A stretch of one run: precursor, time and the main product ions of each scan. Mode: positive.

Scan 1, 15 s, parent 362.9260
120.002   308
134.017   109
150.013   145
159.017   47
159.050   71
164.029   130
164.918   227
169.987   108
173.051   59
176.029   103
177.024   306
179.089   54
186.007   59
187.970   53
191.040   576
191.076   307
199.990   163
203.053   82
214.006   999
215.009   82
216.007   48
219.084   186
244.079   115
271.075   46

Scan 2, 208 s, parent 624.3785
126.054   37
195.113   43
203.103   73
300.155   196
301.159   32
393.972   31
397.208   303
398.209   64
455.988   23
475.992   27
477.990   51
540.006   136
558.016   41
622.029   999

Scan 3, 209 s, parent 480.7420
86.097   156
103.053   52
110.072   54
120.081   175
128.108   76
129.103   77
130.085   74
133.059   61
157.096   50
159.092   138
173.128   999
174.133   109
175.119   72
185.093   138
187.087   66
201.124   223
213.087   156
226.079   65
230.114   49
245.092   49
270.132   53
288.177   56
300.119   70
317.147   75
333.193   124
341.147   118
428.179   56
444.225   84

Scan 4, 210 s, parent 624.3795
195.113   21
203.102   46
300.156   82
393.971   25
397.209   127
398.211   30
413.978   23
455.988   23
475.993   25
477.988   41
540.006   115
558.017   33
622.029   999

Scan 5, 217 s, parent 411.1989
110.070   74
120.081   146
127.029   43
136.075   75
203.051   260
215.038   41
303.051   63
304.054   57
395.034   48
409.183   458
411.197   999

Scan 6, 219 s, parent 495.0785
85.031   64
86.094   94
120.082   92
136.076   271
137.060   42
141.021   41
146.060   42
153.018   50
159.092   109
173.127   56
175.087   48
177.103   44
182.081   158
188.073   55
193.050   44
197.129   119
201.119   43
224.112   85
225.125   48
269.116   82
274.121   46
297.124   46
319.045   999
320.049   344
321.046   57

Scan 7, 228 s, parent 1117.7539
86.095   71
171.109   112
186.079   50
187.108   999
188.107   90
204.082   63
262.121   53
286.177   70
303.048   83
357.189   48
585.239   72
633.148   91
1117.757   252

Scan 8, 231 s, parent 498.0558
303.050   999
304.054   189
305.056   30
325.034   138
340.997   200
342.000   23
359.007   177
360.010   29
377.018   296
378.025   61
395.029   283
396.033   56
419.026   34

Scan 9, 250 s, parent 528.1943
120.080   75
126.022   58
133.100   58
148.003   40
169.098   44
175.109   42
185.128   39
186.123   161
201.119   43
214.954   98
232.964   57
241.168   46
255.211   40
277.180   39
297.223   43
298.228   46
313.157   40
315.233   77
387.186   82
427.146   103
485.151   141
487.170   330
488.171   86
503.157   148
504.167   49
505.177   999
506.177   305
507.177   97

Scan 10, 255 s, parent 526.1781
214.953   25
369.173   50
387.186   95
388.190   23
405.196   86
423.206   57
467.140   36
485.152   543
486.156   150
487.153   61
503.163   999
504.166   263
505.164   95
521.173   49

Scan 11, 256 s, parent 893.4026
149.133   21
271.206   124
272.210   26
283.206   45
295.206   32
313.216   115
331.227   999
332.231   234
333.236   29
349.238   362
350.239   107
351.248   24

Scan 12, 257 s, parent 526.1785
72.082   41
81.069   38
85.065   40
119.086   42
120.079   68
126.021   53
133.105   42
145.102   40
148.004   58
149.132   55
199.182   57
235.107   63
302.147   87
343.161   42
366.132   50
369.176   94
375.186   38
387.186   107
398.162   51
405.198   91
441.117   44
467.140   71
485.152   479
486.153   142
503.164   999
504.166   190
505.170   50
521.172   82

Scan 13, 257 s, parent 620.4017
86.097   48
185.164   49
213.161   82
287.947   35
289.944   62
291.937   37
300.156   32
311.950   37
326.244   33
331.953   120
333.951   53
351.959   104
352.945   38
393.970   198
395.962   49
413.980   115
415.972   156
416.958   41
455.986   188
457.985   60
475.993   198
477.988   352
494.005   32
540.006   999
541.010   108
558.018   285
559.020   36
602.021   34

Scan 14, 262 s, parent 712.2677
148.004   14
409.236   29
498.227   12
532.202   21
534.250   91
535.252   17
550.216   547
551.218   157
552.217   46
553.218   13
568.226   84
569.225   19
696.309   13
712.267   999

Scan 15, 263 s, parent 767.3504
343.168   68
344.174   57
468.255   24
501.189   41
519.199   999
520.202   367
521.203   78
591.315   47
592.321   20
593.333   77
642.267   89
643.272   92
644.282   43
645.284   40
712.267   32
749.341   22
767.350   606

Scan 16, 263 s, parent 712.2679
173.131   54
353.129   42
500.215   42
516.222   43
520.234   52
534.253   100
535.248   45
550.215   875
551.216   206
552.216   113
554.235   88
568.223   43
712.265   999

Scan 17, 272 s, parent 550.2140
148.005   111
211.150   27
239.106   31
343.159   25
344.170   25
380.134   25
409.236   135
460.248   40
469.155   37
476.247   51
487.168   57
498.233   46
500.229   32
514.197   40
518.235   49
532.206   147
533.217   37
534.224   54
536.239   77
547.297   36
547.347   30
550.215   999

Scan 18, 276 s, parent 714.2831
186.086   6
204.087   11
227.176   5
243.104   8
299.140   7
356.187   6
411.252   18
412.257   9
462.268   5
518.241   7
522.221   6
534.227   12
536.265   48
537.270   12
538.257   7
552.230   108
553.233   27
554.226   11
556.228   6
573.302   11
698.317   57
699.321   26
700.318   10
714.283   999

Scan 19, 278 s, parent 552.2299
119.084   11
126.021   19
133.100   17
148.002   39
184.070   10
253.201   11
271.202   12
332.191   16
370.139   13
388.151   20
393.245   14
396.072   13
411.252   57
478.267   12
489.191   25
500.238   20
516.208   32
517.221   13
518.221   15
534.223   119
535.229   35
536.265   35
537.276   15
549.363   11
550.203   11
550.354   14
552.230   999

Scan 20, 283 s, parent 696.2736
148.003   29
309.180   10
337.253   6
462.264   16
463.271   7
478.257   8
480.275   7
484.247   6
500.243   17
501.249   7
502.270   6
516.207   24
518.255   71
519.259   17
520.259   11
534.135   6
534.220   250
535.223   68
536.220   20
537.229   5
538.283   5
576.233   11
577.240   9
680.306   16
681.318   6
696.272   999

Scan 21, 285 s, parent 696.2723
299.140   42
355.268   35
462.267   31
463.264   41
472.127   34
499.184   30
501.250   30
516.210   40
518.253   106
519.258   30
534.146   35
534.218   381
535.229   67
536.224   59
538.251   31
538.281   39
618.360   30
621.206   35
680.293   40
696.273   999

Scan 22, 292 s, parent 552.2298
148.003   54
239.106   34
432.274   26
484.249   21
500.216   153
501.219   35
518.225   227
519.228   77
520.225   30
520.266   22
534.216   25
536.236   999
537.238   283
538.234   76
549.396   60
550.401   30
552.230   602

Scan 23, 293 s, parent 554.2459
500.215   22
501.219   5
518.227   32
519.231   9
536.236   119
537.239   36
538.240   12
554.246   999

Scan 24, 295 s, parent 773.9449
126.022   37
208.064   32
227.143   33
319.242   63
337.253   263
338.257   74
462.268   999
463.271   307
464.269   94
465.270   20
480.277   245
481.281   76
482.280   23
498.288   119
499.293   40
516.298   39

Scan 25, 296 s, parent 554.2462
500.216   20
501.220   6
518.225   34
519.227   11
536.237   139
537.240   45
538.239   12
554.246   999

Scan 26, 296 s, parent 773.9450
126.021   47
208.064   28
227.145   44
319.243   75
337.252   253
338.256   70
462.267   999
463.270   330
464.268   91
480.278   224
481.280   68
482.280   24
498.290   102
499.294   32
516.301   23
554.250   20

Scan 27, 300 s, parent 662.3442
126.022   105
208.064   62
213.163   24
227.180   36
241.195   39
319.243   48
337.253   204
338.257   48
355.264   39
462.268   999
463.271   267
464.273   70
480.277   191
481.281   47

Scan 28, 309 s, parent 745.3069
241.134   32
251.129   23
279.110   63
281.125   22
285.123   26
297.124   428
298.128   74
299.139   124
313.151   26
441.161   126
443.181   32
459.174   157
460.176   30
475.182   30
523.235   96
524.236   78
565.244   57
566.246   36
583.256   196
584.252   99
585.263   25
625.271   34
626.278   29
727.299   999
728.301   446
729.307   113
730.301   22
745.307   948

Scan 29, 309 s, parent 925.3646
241.132   37
299.139   945
300.142   177
301.148   29
443.183   117
444.187   39
457.160   45
461.192   515
462.195   145
463.200   31
475.171   999
476.174   283
477.176   51
585.272   36
761.300   28
922.010   43

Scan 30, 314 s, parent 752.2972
159.091   38
165.092   36
297.124   376
298.124   62
299.138   59
331.112   33
341.117   34
473.155   57
523.237   78
560.269   28
574.236   114
575.231   58
583.186   27
583.257   999
584.259   429
585.262   57
592.234   128
593.263   29
625.261   52
727.302   62
738.327   68
741.270   83
745.299   99
746.312   52

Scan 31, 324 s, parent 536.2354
121.102   15
144.098   9
175.111   11
327.140   10
518.222   51
519.223   11
520.241   30
533.345   29
534.356   16
536.235   999

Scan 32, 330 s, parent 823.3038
190.084   86
205.098   58
241.134   105
271.108   59
281.124   58
297.123   82
299.103   184
299.141   206
301.113   80
313.125   177
317.104   64
329.113   94
329.153   80
331.126   71
341.150   70
383.159   97
443.183   65
457.164   65
461.151   134
462.169   57
475.172   748
476.180   181
583.188   57
617.201   123
618.198   93
619.216   73
647.268   175
823.305   999

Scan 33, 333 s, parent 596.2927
126.055   17
148.009   17
199.181   16
227.173   17
297.120   16
299.134   19
299.241   11
379.298   19
397.312   78
398.314   32
415.319   21
429.209   18
433.328   18
464.285   16
476.219   15
516.204   26
534.203   17
535.209   13
538.250   38
558.251   12
576.269   36
577.272   16
578.287   89
579.275   16
581.237   11
593.249   15
594.276   360
596.293   999

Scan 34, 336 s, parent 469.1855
107.048   23
117.070   21
119.047   36
159.117   29
211.147   25
224.084   73
239.107   866
240.109   140
247.170   22
257.117   999
258.119   125
259.125   27
259.168   27
335.234   72
353.248   118
354.251   36
355.265   160
356.266   54
371.258   414
372.259   93
373.267   27
431.278   70

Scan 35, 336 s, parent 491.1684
109.100   48
145.101   35
147.115   44
201.163   35
205.157   36
355.265   133
356.257   35
393.211   74
411.220   120
429.234   160
430.247   63
431.277   353
432.280   52
433.290   33
445.226   100
446.216   46
447.242   730
448.243   242
453.259   136
456.247   66
463.236   69
464.248   52
465.250   706
466.254   134
483.265   140
489.248   43
489.319   80
491.167   999

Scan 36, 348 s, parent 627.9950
142.995   48
167.991   23
169.012   90
170.990   72
185.006   310
186.004   111
194.007   91
197.007   56
211.034   37
211.982   104
212.017   444
213.020   47
217.034   31
230.028   20
240.012   83
258.023   999
259.026   123
260.017   48
301.028   145
355.127   36
397.310   40
455.313   25

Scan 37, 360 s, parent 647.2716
115.039   44
190.086   76
205.097   67
207.114   31
255.113   78
271.109   27
271.143   27
273.122   28
283.107   26
285.123   37
286.130   51
287.136   31
299.139   999
300.142   193
301.116   93
301.151   34
326.127   25
327.134   107
329.150   55
331.126   34
383.160   25
413.169   35
441.166   117
442.167   49
443.182   112
444.182   34
515.226   36
647.272   411

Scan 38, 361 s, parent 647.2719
115.038   34
187.087   35
190.086   65
205.097   69
255.113   94
257.129   36
271.104   35
283.107   42
285.127   25
286.133   58
287.135   27
299.139   999
300.142   193
301.119   111
301.149   49
313.151   35
326.127   27
327.133   127
329.148   49
331.131   27
383.160   30
413.173   29
441.167   122
442.168   33
443.182   127
444.182   38
515.231   41
647.270   362

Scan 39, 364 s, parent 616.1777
95.086   12
177.161   12
313.154   171
314.156   33
373.274   17
373.962   13
393.975   17
413.265   13
441.333   17
475.997   25
477.994   14
498.157   21
499.157   18
504.347   13
527.302   13
540.003   33
555.175   29
556.266   14
557.161   308
558.011   28
558.168   153
559.172   21
560.154   12
563.335   14
591.333   12
601.156   14
614.173   66
616.177   999

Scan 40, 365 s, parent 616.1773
267.125   15
269.934   15
285.154   15
313.155   220
314.159   65
331.959   24
353.952   16
393.974   22
425.307   17
453.260   15
455.981   28
475.991   22
477.992   35
498.139   24
499.153   22
504.350   21
540.009   55
555.169   23
556.172   18
557.089   16
557.164   403
558.021   52
558.168   179
559.174   24
595.265   16
614.179   36
616.178   999

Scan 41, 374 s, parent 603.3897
95.085   38
113.023   38
125.134   21
126.025   22
137.095   39
148.003   23
151.074   306
152.078   20
159.032   22
165.090   999
166.094   148
175.076   152
177.090   51
189.091   21
191.109   63
205.122   81
217.081   34
217.120   29
231.133   29
233.153   21
335.115   25
371.291   26
426.228   21
426.347   21
427.357   473
428.360   150
429.361   29
601.365   98

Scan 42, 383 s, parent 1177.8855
339.269   62
357.279   999
358.283   266
359.285   35
375.289   161
376.294   43
767.585   21
785.594   105
786.595   61

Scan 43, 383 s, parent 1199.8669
413.266   419
414.270   114
415.282   999
416.286   259
417.289   45
433.294   128
434.296   36
807.575   130
808.576   64

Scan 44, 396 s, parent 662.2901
115.037   31
190.086   47
205.098   55
255.113   122
271.109   26
281.128   24
283.108   37
299.104   25
299.138   28
300.146   61
301.153   28
313.155   999
314.158   206
315.134   93
329.149   43
331.130   34
340.142   27
341.150   98
395.163   31
423.152   28
425.170   32
427.186   65
455.182   149
456.187   44
457.197   149
458.197   34
529.242   29
662.289   140

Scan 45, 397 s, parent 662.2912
115.039   32
190.086   51
205.099   50
255.113   130
256.118   25
271.108   28
281.131   28
283.108   39
287.138   29
299.102   29
299.139   38
300.147   59
313.155   999
314.160   205
315.135   91
329.149   60
331.128   30
340.139   25
341.148   76
383.164   29
423.159   45
427.189   53
455.182   128
456.187   44
457.196   100
458.201   24
529.247   34
662.291   118

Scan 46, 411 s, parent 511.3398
109.102   35
303.128   25
335.189   51
353.250   25
491.316   64
509.316   198
511.341   999

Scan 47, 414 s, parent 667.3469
148.091   50
323.132   52
491.314   999
492.317   367
493.330   93
494.328   69
611.289   57
633.270   755
634.270   295
635.279   43
665.410   68

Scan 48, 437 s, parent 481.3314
121.102   44
123.080   46
133.099   45
147.114   50
149.096   45
201.160   53
233.155   42
235.128   39
308.297   62
311.256   45
313.274   45
415.249   75
433.246   54
451.275   83
481.328   999

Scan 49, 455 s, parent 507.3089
121.032   37
311.142   37
317.206   35
489.294   50
490.308   37
507.307   999

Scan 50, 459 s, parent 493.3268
491.308   181
493.328   999

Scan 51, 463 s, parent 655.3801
199.020   199
479.349   999
480.350   362
481.357   46
516.313   23
517.325   34
655.387   112

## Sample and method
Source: Acinonyx jubatus
MS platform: maXis
Method: C18 positive ESI maXis
Treatment: diet change to new meat diet
Material: feces
Time: Day 7
Health: healthy
Title: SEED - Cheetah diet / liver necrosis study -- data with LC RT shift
